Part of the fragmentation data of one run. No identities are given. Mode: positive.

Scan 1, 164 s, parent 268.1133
m/z 268.1158,"100" 250.1062,"83" 166.0840,"29" 222.1109,"27" 251.1055,"8" 266.0979,"5" 224.1106,"5" 193.0825,"5" 205.0505,"5" 50.9047,"5".

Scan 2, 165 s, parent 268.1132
m/z 268.1152,"100" 250.1058,"98" 222.1102,"39" 166.0844,"29" 251.1082,"20" 266.0988,"9" 216.0790,"7" 249.1458,"7" 155.1055,"6" 144.1038,"5".

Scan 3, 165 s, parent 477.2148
m/z 250.1049,"100" 248.0837,"14" 251.1098,"11" 253.1075,"9" 294.1263,"9" 336.9884,"7" 239.0863,"6" 380.1331,"6" 211.0558,"6" 284.1262,"6".

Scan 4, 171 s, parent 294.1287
m/z 294.1304,"100" 219.1006,"43" 237.1105,"12" 101.0036,"8" 260.1279,"8" 292.1344,"8" 163.1416,"7" 201.0372,"7" 278.9001,"7" 258.1351,"7".

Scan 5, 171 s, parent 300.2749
m/z 300.2775,"100" 220.0983,"24" 259.0613,"15" 224.1176,"14" 108.9650,"11" 219.0971,"11" 101.9532,"10" 292.2622,"10" 181.9883,"10" 182.0071,"9".

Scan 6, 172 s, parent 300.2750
m/z 300.2778,"100" 220.1015,"21" 222.1166,"17" 221.1304,"13" 219.1008,"12" 243.0666,"10" 194.1326,"9" 239.0401,"9" 123.1198,"9" 140.1459,"9".

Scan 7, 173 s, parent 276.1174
m/z 276.1204,"100" 261.9923,"37" 179.1051,"25" 197.1191,"22" 259.9937,"18" 253.0692,"17" 257.9687,"13" 135.1152,"12" 181.0749,"12" 228.0938,"12".

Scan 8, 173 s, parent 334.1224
m/z 191.0312,"100" 166.0851,"72" 320.1097,"42" 194.0329,"33" 257.9762,"33" 239.0895,"29" 285.1302,"29" 193.0610,"27" 232.0757,"27" 272.2229,"27".

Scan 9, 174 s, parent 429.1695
m/z 429.1711,"100" 213.0790,"24" 142.0872,"18" 427.2158,"15" 233.0804,"15" 160.0499,"11" 300.2751,"11" 291.1065,"11" 115.0478,"11" 273.0412,"11".

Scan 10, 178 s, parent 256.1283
m/z 256.1321,"100" 178.1247,"21" 229.1345,"21" 105.0701,"18" 182.0796,"17" 189.0869,"17" 145.0994,"16" 179.9638,"15" 213.1121,"15" 254.1735,"15".

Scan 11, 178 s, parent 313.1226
m/z 313.1248,"100" 311.1412,"20" 145.1018,"12" 235.1283,"12" 275.2064,"11" 237.0503,"11" 233.1119,"10" 223.2053,"10" 202.0204,"10" 151.0743,"10".

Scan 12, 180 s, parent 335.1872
m/z 333.1749,"100" 317.1809,"77" 148.1239,"66" 333.2065,"65" 333.1254,"64" 225.0945,"58" 208.0651,"53" 147.0865,"52" 265.1500,"52" 252.0824,"50".

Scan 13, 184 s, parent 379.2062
m/z 379.2111,"100" 377.2249,"29" 377.1929,"28" 145.1043,"18" 209.1202,"14" 189.1266,"13" 253.1105,"12" 305.0709,"11" 321.9892,"11" 156.0863,"11".

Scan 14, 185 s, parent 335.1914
m/z 335.1951,"100" 333.2038,"2" 333.1640,"1" 313.0910,"1" 262.1570,"1" 317.1789,"1" 275.9846,"1" 281.1551,"1" 333.2843,"1" 278.1629,"1".

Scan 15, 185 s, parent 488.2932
m/z 488.2959,"100" 413.2649,"13" 470.2875,"5" 485.2495,"5" 486.2540,"4" 486.3782,"4" 192.1386,"4" 434.2760,"4" 457.3155,"4" 269.1418,"4".

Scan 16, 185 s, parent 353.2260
m/z 353.2303,"100" 351.2097,"41" 166.0851,"10" 350.2097,"9" 244.1417,"6" 333.0652,"6" 123.0493,"6" 262.1351,"5" 226.1185,"5" 109.1022,"5".

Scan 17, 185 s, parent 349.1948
m/z 349.1991,"100" 347.1812,"36" 262.1372,"12" 318.1741,"11" 309.6737,"8" 176.0052,"7" 229.9945,"7" 289.1337,"7" 291.0932,"7" 195.0686,"7".

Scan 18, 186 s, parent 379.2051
m/z 379.2102,"100" 377.1960,"65" 363.1797,"13" 129.0916,"10" 199.0219,"10" 159.0802,"9" 262.1641,"9" 260.9988,"9" 251.1143,"9" 185.1343,"9".

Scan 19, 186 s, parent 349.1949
m/z 349.1982,"100" 347.1847,"11" 318.1753,"8" 270.1091,"7" 331.1935,"6" 209.0713,"6" 221.0874,"6" 331.1609,"6" 262.1479,"5" 119.0529,"5".

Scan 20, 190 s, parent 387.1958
m/z 387.2002,"100" 385.2014,"9" 243.1474,"9" 267.1308,"9" 276.2077,"9" 161.0739,"9" 109.0600,"8" 136.9740,"8" 155.0908,"8" 137.0974,"8".

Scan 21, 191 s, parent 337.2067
m/z 337.2109,"100" 335.1938,"27" 335.1442,"3" 290.1808,"2" 123.0778,"2" 197.9813,"2" 187.1325,"2" 153.0919,"2" 271.1740,"2" 289.1833,"2".

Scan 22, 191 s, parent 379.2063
m/z 379.2101,"100" 377.1908,"31" 217.1199,"8" 117.0912,"5" 134.0661,"5" 227.9733,"5" 170.1062,"5" 144.1014,"5" 203.1082,"5" 256.1403,"5".

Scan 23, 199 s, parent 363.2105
m/z 363.2151,"100" 361.1998,"34" 317.1381,"19" 238.1439,"12" 219.1748,"10" 220.1767,"6" 238.0862,"3" 166.0946,"3" 179.1471,"3" 275.1240,"3".

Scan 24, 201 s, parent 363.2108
m/z 363.2146,"100" 361.1989,"34" 317.1360,"16" 238.1436,"4" 288.1328,"3" 233.1147,"3" 345.1675,"3" 345.2050,"3" 259.1285,"3" 318.1400,"2".

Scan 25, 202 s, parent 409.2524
m/z 407.2168,"100" 409.2534,"62" 406.2528,"24" 157.0625,"11" 332.1429,"11" 365.1566,"10" 319.2556,"10" 331.1915,"10" 390.2051,"10" 170.1612,"8".

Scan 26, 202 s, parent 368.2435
m/z 366.2371,"100" 238.1422,"86" 349.1929,"64" 366.2607,"61" 239.1425,"59" 240.1154,"43" 306.1924,"41" 289.1808,"41" 246.1546,"39" 297.1413,"39".

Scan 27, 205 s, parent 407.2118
m/z 407.2161,"100" 405.2261,"16" 390.2107,"3" 265.1526,"2" 317.1344,"2" 165.0885,"2" 331.1867,"2" 404.2141,"2" 405.3985,"2" 198.1047,"2".

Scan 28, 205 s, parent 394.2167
m/z 306.1324,"100" 394.2202,"86" 376.2108,"38" 307.1378,"35" 392.2089,"25" 142.0873,"21" 278.0964,"17" 289.1607,"16" 304.1227,"16" 221.1116,"15".

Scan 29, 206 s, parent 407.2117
m/z 407.2162,"100" 405.2230,"53" 404.2423,"8" 331.1893,"5" 404.2113,"4" 253.1642,"3" 208.0795,"3" 173.1229,"3" 260.1663,"3" 365.6709,"2".

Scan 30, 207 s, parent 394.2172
m/z 306.1317,"100" 394.2206,"92" 307.1331,"26" 166.0834,"20" 222.1121,"14" 177.0919,"13" 276.1227,"12" 361.2022,"11" 221.0968,"10" 294.1317,"9".

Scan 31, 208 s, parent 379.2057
m/z 379.2111,"100" 377.2306,"75" 377.1891,"37" 129.0551,"17" 304.2122,"12" 322.1613,"12" 368.2056,"12" 330.1792,"11" 142.0940,"10" 165.0228,"10".

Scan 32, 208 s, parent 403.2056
m/z 403.2083,"100" 401.1935,"46" 360.1837,"26" 166.0854,"23" 341.1218,"20" 188.0821,"19" 143.0946,"18" 278.1422,"18" 119.0895,"18" 401.2415,"18".

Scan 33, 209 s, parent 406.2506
m/z 406.2553,"100" 306.1326,"27" 390.2249,"18" 404.2393,"15" 403.2129,"13" 227.0636,"9" 353.7053,"9" 361.1840,"9" 223.1368,"8" 330.8672,"8".

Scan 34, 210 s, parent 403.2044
m/z 403.2088,"100" 401.1953,"34" 401.2241,"30" 241.0707,"19" 144.1085,"15" 197.1252,"14" 195.1109,"14" 291.1980,"14" 130.0884,"14" 211.0847,"14".

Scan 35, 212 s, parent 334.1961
m/z 334.2001,"100" 332.1960,"5" 222.1116,"3" 166.0835,"2" 204.0967,"2" 279.1297,"2" 296.0755,"1" 221.9910,"1" 226.1231,"1" 294.7653,"1".

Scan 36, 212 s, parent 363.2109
m/z 363.2144,"100" 361.1994,"72" 317.1363,"3" 318.1402,"3" 145.0732,"3" 254.1027,"3" 124.9709,"3" 276.1013,"3" 151.1136,"3" 229.8828,"3".

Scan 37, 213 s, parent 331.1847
m/z 331.1859,"100" 329.1707,"30" 253.1419,"24" 313.1751,"14" 329.2088,"13" 232.9286,"11" 128.8317,"11" 251.1299,"10" 176.1214,"10" 204.1848,"10".

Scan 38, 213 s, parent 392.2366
m/z 392.2394,"100" 306.1309,"43" 390.2351,"12" 341.1815,"12" 282.1873,"11" 152.0677,"10" 159.0971,"10" 178.9990,"10" 189.1295,"10" 330.2199,"10".

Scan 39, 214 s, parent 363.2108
m/z 363.2151,"100" 361.2000,"49" 143.0857,"2" 167.1431,"2" 348.2491,"1" 144.1014,"1" 340.0726,"1" 361.0569,"1" 261.0891,"1" 315.1953,"1".

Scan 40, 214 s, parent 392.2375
m/z 392.2410,"100" 306.1302,"46" 389.2267,"18" 220.0974,"14" 317.1749,"13" 303.0516,"12" 250.1474,"12" 376.2071,"12" 292.1927,"11" 175.1431,"10".

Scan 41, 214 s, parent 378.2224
m/z 378.2257,"100" 265.1404,"22" 360.2191,"15" 375.2142,"13" 284.1402,"12" 111.0443,"11" 174.0848,"11" 186.0982,"11" 328.1908,"11" 359.1972,"11".

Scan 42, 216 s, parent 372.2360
m/z 352.2481,"100" 128.0713,"46" 353.2513,"36" 334.2360,"24" 335.2482,"20" 130.0894,"20" 338.2339,"18" 142.0857,"16" 121.0636,"16" 320.2132,"15".

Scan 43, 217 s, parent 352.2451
m/z 352.2491,"100" 149.0967,"98" 317.2089,"58" 300.1763,"51" 289.1728,"47" 141.9424,"46" 207.1043,"46" 291.1721,"45" 193.1272,"44" 128.0713,"42".

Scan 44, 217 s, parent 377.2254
m/z 377.2300,"100" 375.2150,"22" 305.2072,"16" 252.1801,"14" 375.1319,"12" 317.2173,"11" 236.1103,"11" 375.7219,"10" 191.1106,"10" 95.0851,"10".

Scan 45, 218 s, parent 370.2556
m/z 352.2468,"100" 334.2372,"63" 128.0703,"58" 144.1022,"26" 353.2526,"26" 167.1427,"19" 335.2282,"16" 130.0837,"14" 339.2437,"14" 142.0871,"14".

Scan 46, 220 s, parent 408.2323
m/z 306.1311,"100" 408.2331,"90" 333.2091,"49" 390.2242,"48" 405.2325,"47" 373.2186,"45" 406.2525,"45" 333.1688,"37" 210.1845,"35" 306.2121,"31".

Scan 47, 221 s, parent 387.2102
m/z 387.2151,"100" 291.1976,"27" 309.2050,"24" 385.1957,"18" 368.2386,"10" 273.1881,"10" 222.1105,"10" 133.1012,"10" 385.2285,"8" 352.2426,"8".

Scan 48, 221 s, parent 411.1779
m/z 411.1822,"100" 409.2537,"46" 331.1887,"26" 315.1964,"11" 306.1299,"10" 208.1396,"8" 264.1040,"8" 269.0695,"8" 365.1874,"8" 237.0777,"8".

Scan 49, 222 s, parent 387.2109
m/z 387.2147,"100" 309.2113,"19" 291.1940,"16" 385.2014,"12" 352.2461,"10" 353.1743,"8" 371.1907,"8" 128.0707,"7" 169.1187,"6" 292.1951,"6".

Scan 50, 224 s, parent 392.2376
m/z 392.2413,"100" 390.2253,"21" 250.1061,"13" 222.0707,"10" 166.0855,"9" 278.1046,"7" 389.2329,"6" 376.2179,"6" 152.0697,"5" 283.1086,"5".

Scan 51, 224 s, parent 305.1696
m/z 305.1714,"100" 161.0964,"10" 105.0692,"8" 263.1022,"8" 185.1328,"8" 122.1037,"7" 290.1867,"7" 172.0978,"7" 287.1669,"7" 303.1641,"7".

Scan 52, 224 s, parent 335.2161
m/z 335.2191,"100" 333.2021,"60" 273.1870,"12" 133.0975,"11" 147.1129,"10" 333.1674,"9" 119.0875,"8" 165.0332,"7" 112.1204,"7" 127.0754,"7".

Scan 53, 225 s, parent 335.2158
m/z 335.2179,"100" 333.2036,"47" 319.2251,"5" 255.1737,"5" 273.1925,"5" 259.1302,"4" 292.1964,"4" 121.1006,"3" 274.1536,"3" 301.2169,"3".

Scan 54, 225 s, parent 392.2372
m/z 392.2408,"100" 390.2263,"55" 278.1021,"26" 251.0971,"17" 250.1020,"16" 152.0772,"16" 223.0822,"13" 193.0911,"11" 375.0161,"11" 376.2457,"10".

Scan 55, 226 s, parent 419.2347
m/z 320.1461,"100" 419.2397,"17" 417.2194,"14" 216.1167,"8" 171.1225,"8" 166.0806,"7" 241.0906,"7" 204.0962,"7" 403.1247,"7" 164.0692,"7".

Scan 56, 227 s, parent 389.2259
m/z 389.2316,"100" 387.2126,"73" 128.0703,"19" 352.2448,"17" 368.2458,"16" 371.1925,"15" 164.1040,"15" 142.0851,"15" 369.2448,"14" 330.2197,"12".

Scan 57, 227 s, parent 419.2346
m/z 320.1465,"100" 404.2368,"46" 419.2380,"32" 405.2429,"15" 321.1494,"13" 417.2276,"12" 166.0839,"10" 316.1530,"10" 252.1393,"9" 221.1009,"9".

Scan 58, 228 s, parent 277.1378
m/z 275.1629,"100" 180.9937,"27" 219.1798,"25" 213.0908,"24" 245.1193,"24" 149.0946,"23" 219.0944,"23" 203.0063,"23" 197.0892,"22" 230.1092,"22".

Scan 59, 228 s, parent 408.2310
m/z 292.1157,"100" 408.2339,"91" 306.1326,"42" 406.2576,"26" 307.1397,"19" 293.1205,"16" 166.0833,"11" 152.0692,"11" 390.2203,"8" 205.1217,"8".

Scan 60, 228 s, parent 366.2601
m/z 366.2649,"100" 364.2110,"66" 363.2119,"40" 364.2552,"38" 305.1129,"27" 338.2615,"27" 352.1429,"26" 289.1812,"25" 329.1431,"24" 144.1046,"23".

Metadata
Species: Cyanobacteria
MS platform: maXis
Preparation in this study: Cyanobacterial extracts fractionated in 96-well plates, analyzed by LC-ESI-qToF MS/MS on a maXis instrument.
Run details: method: LC-ESI-qToF MS/MS, maXis
Data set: Cyanobacteria
